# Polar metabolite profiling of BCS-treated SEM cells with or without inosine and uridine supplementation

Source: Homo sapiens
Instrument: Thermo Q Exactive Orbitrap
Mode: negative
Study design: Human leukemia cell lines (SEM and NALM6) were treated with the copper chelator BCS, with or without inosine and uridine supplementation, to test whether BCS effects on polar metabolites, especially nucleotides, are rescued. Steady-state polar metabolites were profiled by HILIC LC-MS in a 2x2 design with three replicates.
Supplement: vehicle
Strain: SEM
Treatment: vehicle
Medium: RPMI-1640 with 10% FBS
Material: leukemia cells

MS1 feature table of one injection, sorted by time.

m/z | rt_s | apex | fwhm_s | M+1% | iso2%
165.068 | 145 | 1.7e5 | 22 | - | -
818.972 | 145 | 1.5e5 | 5 | - | -
161.037 | 146 | 1.5e6 | 12 | - | -
277.029 | 146 | 8.0e5 | 12 | - | -
201.973 | 146 | 5.9e5 | 10 | - | -
379.205 | 146 | 4.8e5 | 9 | - | -
661.057 | 146 | 4.5e5 | 12 | - | -
108.004 | 146 | 3.9e5 | 8 | - | -
625.978 | 146 | 3.6e5 | 9 | - | -
422.771 | 146 | 3.4e5 | 15 | - | -
379.046 | 146 | 3.0e5 | 8 | - | -
378.816 | 146 | 3.0e5 | 15 | - | -
503.981 | 146 | 2.6e5 | 7 | - | -
176.036 | 146 | 2.2e5 | 13 | - | -
422.941 | 146 | 2.1e5 | 6 | - | -
156.997 | 146 | 1.6e5 | 20 | - | -
278.983 | 146 | 1.6e5 | 16 | - | -
131.073 | 146 | 1.4e5 | 16 | - | -
423.043 | 147 | 3.4e5 | 10 | - | -
332.993 | 147 | 3.1e5 | 12 | - | -
845.579 | 147 | 2.4e5 | 33 | - | -
763.208 | 147 | 2.3e5 | 29 | - | -
171.067 | 147 | 2.3e5 | 23 | - | -
806.559 | 147 | 2.0e5 | 15 | - | -
164.019 | 147 | 1.8e5 | 14 | - | -
774.549 | 147 | 1.6e5 | 9 | - | -
199.009 | 147 | 1.5e5 | 15 | - | -
225.928 | 147 | 1.4e5 | 8 | - | -
153.947 | 147 | 1.4e5 | 9 | - | -
135.946 | 147 | 1.3e5 | 16 | - | -
192.068 | 149 | 4.7e5 | 12 | - | -
127.005 | 149 | 2.1e5 | 33 | - | -
244.017 | 149 | 1.7e5 | 18 | - | -
107.992 | 149 | 1.7e5 | 18 | - | -
894.590 | 149 | 1.4e5 | 17 | - | -
379.054 | 150 | 3.8e5 | 6 | - | -
277.991 | 150 | 2.6e5 | 15 | - | -
378.967 | 150 | 2.5e5 | 13 | - | -
143.073 | 150 | 2.4e5 | 13 | - | -
87.009 | 150 | 2.2e5 | 40 | - | -
747.521 | 150 | 2.2e5 | 12 | - | -
96.977 | 150 | 1.6e5 | 28 | - | -
152.037 | 150 | 1.4e5 | 8 | - | -
750.195 | 151 | 2.5e5 | 16 | - | -
100.986 | 151 | 2.1e5 | 27 | - | -
129.032 | 151 | 1.9e5 | 20 | - | -
277.975 | 151 | 1.5e5 | 8 | - | -
856.612 | 151 | 1.4e5 | 15 | - | -
211.098 | 152 | 2.9e5 | 14 | - | -
122.008 | 152 | 2.6e5 | 28 | - | -
137.026 | 152 | 2.4e5 | 16 | - | -
94.996 | 152 | 1.9e5 | 14 | - | -
187.062 | 152 | 1.8e5 | 17 | - | -
214.001 | 152 | 1.6e5 | 15 | - | -
147.031 | 153 | 3.7e5 | 24 | - | -
227.017 | 153 | 2.3e5 | 6 | - | -
348.037 | 153 | 1.5e5 | 14 | - | -
375.249 | 153 | 1.4e5 | 12 | - | -
648.983 | 154 | 9.2e5 | 28 | - | -
381.981 | 154 | 3.7e5 | 14 | - | -
229.145 | 154 | 3.0e5 | 24 | - | -
71.890 | 154 | 2.3e5 | 15 | - | -
316.011 | 154 | 1.7e5 | 12 | - | -
149.999 | 156 | 5.2e5 | 16 | - | -
96.970 | 156 | 2.8e5 | 27 | - | -
549.959 | 156 | 1.7e5 | 12 | - | -
415.007 | 156 | 1.4e5 | 8 | - | -
213.079 | 156 | 1.3e5 | 18 | - | -
172.992 | 157 | 4.8e5 | 10 | - | -
190.055 | 157 | 4.6e5 | 16 | - | -
226.007 | 157 | 2.9e5 | 13 | - | -
191.021 | 157 | 2.2e5 | 40 | - | -
75.009 | 157 | 1.7e5 | 22 | - | -
178.052 | 157 | 1.4e5 | 10 | - | -
186.114 | 158 | 7.8e5 | 18 | - | -
129.021 | 158 | 4.6e5 | 52 | - | -
115.041 | 158 | 2.2e5 | 15 | - | -
101.061 | 158 | 2.2e5 | 18 | - | -
227.129 | 158 | 1.7e5 | 12 | - | -
649.987 | 159 | 2.5e5 | 28 | - | -
172.000 | 159 | 1.5e5 | 15 | - | -
257.140 | 159 | 1.5e5 | 10 | - | -
446.970 | 160 | 5.8e5 | 25 | - | -
221.082 | 160 | 2.4e5 | 23 | - | -
378.810 | 160 | 2.0e5 | 13 | - | -
752.560 | 160 | 1.9e5 | 10 | - | -
734.009 | 160 | 1.8e5 | 10 | - | -
161.010 | 160 | 1.3e5 | 18 | - | -
200.998 | 160 | 1.2e5 | 12 | - | -
269.248 | 160 | 1.2e5 | 13 | - | -
177.093 | 160 | 8.9e4 | 14 | - | -
122.992 | 161 | 5.0e5 | 9 | - | -
170.003 | 161 | 4.6e5 | 14 | - | -
422.766 | 161 | 1.9e5 | 9 | - | -
93.034 | 161 | 1.8e5 | 18 | - | -
132.869 | 161 | 1.4e5 | 18 | - | -
122.004 | 161 | 1.3e5 | 10 | - | -
507.982 | 161 | 1.2e5 | 8 | - | -
236.039 | 162 | 1.3e5 | 14 | - | -
187.098 | 162 | 1.3e5 | 8 | - | -
110.026 | 162 | 1.2e5 | 30 | - | -
397.947 | 164 | 3.6e5 | 22 | - | -
181.992 | 164 | 2.5e5 | 18 | - | -
71.890 | 164 | 2.3e5 | 13 | - | -
121.031 | 165 | 1.5e6 | 18 | - | -
366.970 | 165 | 6.4e5 | 14 | - | -
91.022 | 165 | 4.1e5 | 12 | - | -
127.078 | 165 | 1.3e5 | 10 | - | -
229.036 | 165 | 1.3e5 | 9 | - | -
91.178 | 165 | 8.6e4 | 12 | - | -
85.029 | 166 | 1.7e5 | 20 | - | -
163.078 | 166 | 1.6e5 | 20 | - | -
774.547 | 166 | 1.1e5 | 14 | - | -
279.160 | 166 | 1.1e5 | 9 | - | -
353.049 | 167 | 7.0e5 | 15 | - | -
147.021 | 167 | 5.2e5 | 29 | - | -
185.156 | 167 | 1.5e5 | 21 | - | -
179.996 | 168 | 8.8e5 | 31 | - | -
794.554 | 168 | 2.2e5 | 41 | - | -
220.019 | 168 | 1.5e5 | 9 | - | -
180.989 | 169 | 5.7e5 | 29 | - | -
82.996 | 169 | 5.0e5 | 6 | - | -
161.991 | 169 | 3.7e5 | 28 | - | -
216.934 | 169 | 1.9e5 | 12 | - | -
142.052 | 169 | 1.5e5 | 12 | - | -
136.042 | 171 | 1.7e5 | 9 | - | -
482.254 | 171 | 1.4e5 | 12 | - | -
448.919 | 172 | 2.8e5 | 10 | - | -
184.979 | 172 | 2.4e5 | 7 | - | -
768.554 | 172 | 2.3e5 | 21 | - | -
413.942 | 172 | 1.9e5 | 17 | - | -
83.014 | 173 | 8.8e5 | 10 | - | -
166.055 | 173 | 4.1e5 | 45 | - | -
869.579 | 173 | 3.3e5 | 5 | - | -
854.886 | 174 | 1.2e6 | 10 | - | -
367.971 | 174 | 3.4e5 | 13 | - | -
260.923 | 174 | 2.9e5 | 16 | - | -
101.025 | 174 | 1.9e5 | 28 | - | -
154.982 | 174 | 1.9e5 | 14 | - | -
105.020 | 174 | 1.2e5 | 14 | - | -
426.961 | 175 | 9.3e5 | 8 | - | -
190.971 | 175 | 5.1e5 | 9 | - | -
172.959 | 175 | 4.7e5 | 9 | - | -
461.907 | 175 | 4.1e5 | 15 | - | -
844.897 | 175 | 2.5e5 | 9 | - | -
200.003 | 175 | 2.0e5 | 9 | - | -
340.953 | 176 | 9.1e5 | 13 | - | -
76.970 | 176 | 4.6e5 | 30 | - | -
426.702 | 176 | 4.1e5 | 12 | - | -
106.737 | 176 | 3.5e5 | 12 | - | -
294.960 | 177 | 1.5e6 | 30 | - | -
152.985 | 177 | 8.1e5 | 9 | - | -
106.996 | 177 | 5.7e5 | 9 | - | -
855.889 | 177 | 5.5e5 | 9 | - | -
184.971 | 177 | 3.8e5 | 8 | - | -
83.991 | 177 | 2.5e5 | 9 | - | -
366.979 | 179 | 4.7e5 | 8 | - | -
735.175 | 179 | 4.4e5 | 9 | - | -
150.987 | 179 | 2.9e5 | 7 | - | -
151.965 | 180 | 6.4e5 | 20 | - | -
128.037 | 180 | 4.6e5 | 59 | - | -
430.928 | 181 | 1.2e6 | 22 | - | -
156.967 | 181 | 8.9e5 | 18 | - | -
212.966 | 181 | 7.2e5 | 13 | - | -
129.057 | 181 | 6.4e5 | 7 | - | -
110.994 | 181 | 4.5e5 | 9 | - | -
108.996 | 181 | 3.3e5 | 7 | - | -
230.947 | 182 | 1.6e6 | 24 | - | -
152.973 | 182 | 8.7e5 | 24 | - | -
721.159 | 182 | 8.3e5 | 18 | - | -
335.947 | 182 | 4.2e5 | 8 | - | -
170.959 | 183 | 1.6e6 | 23 | - | -
258.004 | 183 | 1.1e6 | 5 | - | -
261.958 | 183 | 1.0e6 | 20 | - | -
302.966 | 183 | 7.7e5 | 8 | - | -
200.957 | 184 | 6.6e5 | 11 | - | -
218.104 | 185 | 1.1e6 | 13 | - | -
381.970 | 185 | 1.1e6 | 21 | - | -
153.008 | 185 | 8.8e5 | 20 | - | -
819.974 | 188 | 1.4e6 | 21 | - | -
258.011 | 189 | 1.5e6 | 6 | - | -
394.914 | 189 | 1.4e6 | 6 | - | -
261.989 | 190 | 1.2e6 | 11 | - | -
95.014 | 190 | 9.0e5 | 13 | - | -
113.962 | 190 | 6.3e5 | 15 | - | -
185.961 | 191 | 1.1e6 | 30 | - | -
139.965 | 191 | 7.2e5 | 23 | - | -
128.965 | 192 | 1.6e6 | 28 | - | -
197.007 | 194 | 1.1e6 | 8 | - | -
257.941 | 195 | 1.2e6 | 13 | - | -
197.992 | 195 | 1.1e6 | 15 | - | -
205.983 | 197 | 8.8e5 | 11 | - | -
155.977 | 198 | 1.6e6 | 51 | - | -
114.969 | 198 | 1.5e6 | 33 | - | -
293.967 | 198 | 1.2e6 | 11 | - | -
110.990 | 199 | 1.3e6 | 21 | - | -
200.984 | 200 | 1.3e6 | 31 | - | -
109.985 | 200 | 1.3e6 | 15 | - | -
175.976 | 204 | 1.3e6 | 7 | - | -
201.997 | 205 | 1.3e6 | 9 | - | -
